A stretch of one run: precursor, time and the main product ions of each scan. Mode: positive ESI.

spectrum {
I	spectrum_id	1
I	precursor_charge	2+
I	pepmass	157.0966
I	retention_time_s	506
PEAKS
111.0557 = 100
83.0611 = 23
82.0533 = 22
}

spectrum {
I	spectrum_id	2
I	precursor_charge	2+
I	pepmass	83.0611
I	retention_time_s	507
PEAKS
83.0611 = 100
56.0503 = 7
78.2048 = 6
71.9154 = 6
66.2754 = 6
78.2588 = 6
78.3172 = 6
99.7872 = 5
93.8374 = 5
78.3025 = 5
78.2901 = 5
77.1716 = 5
78.4078 = 5
68.9429 = 5
}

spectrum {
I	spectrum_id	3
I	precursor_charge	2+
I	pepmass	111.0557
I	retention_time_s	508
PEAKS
111.0557 = 100
82.0533 = 45
83.0611 = 44
81.0454 = 3
56.0505 = 1
}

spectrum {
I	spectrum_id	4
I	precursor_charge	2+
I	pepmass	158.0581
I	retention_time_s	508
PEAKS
112.0593 = 100
111.0556 = 23
84.0642 = 18
83.0566 = 17
82.0533 = 10
83.0612 = 9
84.0582 = 3
83.0504 = 2
}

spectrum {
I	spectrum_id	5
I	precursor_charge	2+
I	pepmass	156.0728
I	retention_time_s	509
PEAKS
109.0637 = 100
60.0574 = 76
138.0486 = 67
63.0182 = 45
156.0727 = 22
107.0659 = 21
110.0718 = 11
91.0405 = 6
77.0282 = 4
114.0555 = 4
78.0680 = 2
}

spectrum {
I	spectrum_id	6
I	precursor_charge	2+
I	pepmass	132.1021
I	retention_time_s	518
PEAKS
86.0971 = 100
69.0707 = 7
132.1021 = 6
}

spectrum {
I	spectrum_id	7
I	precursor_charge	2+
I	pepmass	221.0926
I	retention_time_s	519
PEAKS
175.0868 = 100
130.0653 = 53
221.0930 = 30
132.0445 = 28
158.0602 = 26
56.0504 = 16
74.0607 = 14
157.0760 = 11
88.0222 = 8
86.0605 = 6
120.0655 = 6
203.1029 = 5
203.0814 = 4
104.0500 = 4
}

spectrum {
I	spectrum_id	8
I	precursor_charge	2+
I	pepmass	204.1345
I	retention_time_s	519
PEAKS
138.0550 = 100
126.0552 = 38
144.0656 = 37
168.0655 = 23
96.0449 = 22
186.0760 = 19
204.1344 = 17
84.0450 = 16
98.0605 = 10
97.0289 = 6
60.0452 = 5
69.0343 = 5
109.0287 = 5
81.0343 = 5
}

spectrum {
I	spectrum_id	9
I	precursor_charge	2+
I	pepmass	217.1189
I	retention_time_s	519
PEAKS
116.0709 = 100
217.1187 = 60
70.0659 = 60
74.0609 = 34
199.1080 = 12
56.0504 = 8
142.0499 = 4
84.0452 = 3
114.0556 = 2
}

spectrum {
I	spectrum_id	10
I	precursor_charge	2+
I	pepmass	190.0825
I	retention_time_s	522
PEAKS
131.0452 = 100
101.0714 = 46
85.0403 = 37
130.0500 = 27
173.0559 = 21
147.0766 = 16
145.0608 = 14
59.0613 = 12
88.0399 = 8
84.0453 = 5
116.0709 = 3
144.1026 = 3
77.7762 = 3
172.0973 = 3
}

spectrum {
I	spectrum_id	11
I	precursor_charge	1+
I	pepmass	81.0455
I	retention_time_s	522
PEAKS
81.0454 = 100
54.0347 = 27
52.0191 = 2
58.9422 = 1
77.9886 = 1
}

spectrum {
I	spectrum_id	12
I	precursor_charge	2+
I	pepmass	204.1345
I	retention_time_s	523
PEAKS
138.0550 = 100
126.0551 = 36
144.0656 = 36
204.1344 = 28
168.0655 = 23
186.0762 = 20
96.0449 = 20
84.0451 = 14
98.0608 = 9
60.0453 = 5
97.0290 = 5
71.0499 = 5
69.0342 = 4
109.0286 = 4
}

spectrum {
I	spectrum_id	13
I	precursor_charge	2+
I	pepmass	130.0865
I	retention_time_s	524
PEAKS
84.0815 = 100
130.0865 = 35
84.0451 = 34
56.0505 = 4
}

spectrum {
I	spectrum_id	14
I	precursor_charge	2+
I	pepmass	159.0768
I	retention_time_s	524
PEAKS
141.0658 = 100
111.0557 = 73
123.0556 = 56
95.0610 = 32
82.0532 = 23
81.0455 = 19
72.0816 = 17
159.0777 = 14
68.0503 = 10
83.0612 = 8
113.0606 = 6
118.0867 = 6
152.7105 = 3
75.0029 = 2
}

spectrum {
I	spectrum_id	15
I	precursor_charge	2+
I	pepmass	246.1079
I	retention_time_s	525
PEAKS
114.0666 = 100
246.1074 = 22
133.0497 = 3
57.0343 = 2
}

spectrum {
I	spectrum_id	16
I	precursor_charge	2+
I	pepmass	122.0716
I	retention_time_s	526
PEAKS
81.0454 = 100
54.0348 = 5
}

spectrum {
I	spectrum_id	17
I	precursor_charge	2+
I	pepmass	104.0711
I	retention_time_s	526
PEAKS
58.0660 = 100
104.0710 = 24
86.0606 = 6
78.3809 = 3
85.7299 = 2
121.7926 = 2
71.9874 = 2
86.3682 = 2
85.6660 = 2
}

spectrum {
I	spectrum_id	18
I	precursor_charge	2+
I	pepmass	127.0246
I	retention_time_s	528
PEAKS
81.0454 = 100
}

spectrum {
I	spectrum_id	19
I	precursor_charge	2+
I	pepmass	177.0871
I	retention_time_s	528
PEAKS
71.0499 = 100
70.0659 = 58
131.0817 = 41
160.0607 = 22
134.0812 = 17
114.0553 = 14
177.0868 = 11
88.0765 = 11
117.0550 = 9
99.0447 = 3
}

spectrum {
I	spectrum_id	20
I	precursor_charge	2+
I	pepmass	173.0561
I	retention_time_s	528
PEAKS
145.0609 = 100
117.0662 = 66
131.0454 = 45
85.0402 = 25
128.0706 = 18
116.0708 = 16
100.0399 = 15
86.0973 = 10
127.0870 = 10
173.0564 = 9
70.0660 = 8
74.0245 = 7
78.2702 = 5
59.0614 = 4
}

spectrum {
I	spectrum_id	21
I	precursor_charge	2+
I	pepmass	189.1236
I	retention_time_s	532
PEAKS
130.0500 = 100
189.1238 = 59
60.0816 = 51
114.0918 = 40
143.1179 = 18
85.0291 = 15
84.0815 = 13
84.0451 = 11
70.0659 = 9
72.0815 = 8
126.0913 = 6
130.0860 = 5
102.0556 = 3
121.7909 = 3
}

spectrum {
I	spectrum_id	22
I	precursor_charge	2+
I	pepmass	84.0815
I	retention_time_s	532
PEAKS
84.0815 = 100
56.0504 = 16
55.0552 = 2
77.9907 = 1
71.6267 = 1
77.9462 = 1
67.0550 = 1
74.7071 = 1
81.5009 = 1
77.9999 = 1
81.4957 = 1
77.9953 = 1
78.0438 = 1
82.0948 = 1
}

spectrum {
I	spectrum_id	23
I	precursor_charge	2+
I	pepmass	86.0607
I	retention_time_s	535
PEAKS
86.0607 = 100
69.0342 = 6
69.0707 = 1
78.7440 = 1
72.3210 = 1
77.9513 = 1
96.2358 = 1
75.5319 = 1
}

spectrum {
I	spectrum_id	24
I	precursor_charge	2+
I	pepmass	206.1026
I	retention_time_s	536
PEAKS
206.1024 = 100
170.0814 = 52
160.0970 = 52
132.0445 = 39
178.0500 = 37
188.0919 = 28
84.0450 = 28
96.0813 = 24
142.0865 = 23
56.0504 = 14
124.0760 = 8
68.0503 = 8
58.0659 = 6
164.0920 = 6
}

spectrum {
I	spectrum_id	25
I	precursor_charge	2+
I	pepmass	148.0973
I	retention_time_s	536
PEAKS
148.0969 = 100
74.0244 = 41
84.0814 = 37
130.0862 = 26
112.0761 = 10
102.0918 = 9
87.0643 = 8
67.0550 = 8
131.5241 = 7
78.4565 = 7
82.0657 = 7
94.0652 = 6
78.4054 = 6
153.4141 = 6
}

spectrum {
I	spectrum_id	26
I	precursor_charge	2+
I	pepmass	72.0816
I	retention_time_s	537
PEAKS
72.0816 = 100
55.0551 = 86
57.0582 = 24
56.0503 = 5
53.0395 = 4
}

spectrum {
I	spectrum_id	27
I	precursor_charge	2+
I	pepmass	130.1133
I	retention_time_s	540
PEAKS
84.0814 = 100
56.0503 = 4
}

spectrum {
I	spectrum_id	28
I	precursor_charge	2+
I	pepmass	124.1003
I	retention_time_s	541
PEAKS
77.0920 = 100
59.0685 = 17
124.1003 = 3
83.0611 = 2
}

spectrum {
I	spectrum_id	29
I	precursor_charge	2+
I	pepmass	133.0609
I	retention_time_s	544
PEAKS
115.0506 = 100
90.0556 = 83
85.0847 = 27
73.0404 = 21
72.0452 = 21
87.1005 = 10
72.4920 = 9
79.0085 = 9
86.1710 = 9
78.9177 = 8
78.9555 = 8
72.5147 = 8
86.2572 = 8
75.6349 = 7
}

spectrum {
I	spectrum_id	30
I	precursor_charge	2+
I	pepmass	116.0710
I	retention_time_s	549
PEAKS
70.0659 = 100
116.0709 = 30
}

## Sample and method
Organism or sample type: Homo sapiens
MS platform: Thermo Q Exactive HF hybrid Orbitrap
Study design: Global polar stool metabolomics in children at high risk of peanut allergy, comparing those who developed peanut allergy with those who stayed tolerant. Stool was sampled in infancy and again in mid-childhood from the same children.
Material: feces
Clinical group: not peanut allergic (tolerant)
Time: infancy
This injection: chromatography: HILIC; SeQuant ZIC-pHILIC (150 x 2.1 mm,5um); allergic infant: Tolerant infant
Title: Stool global metabolite levels in peanut allergy (Part 2)
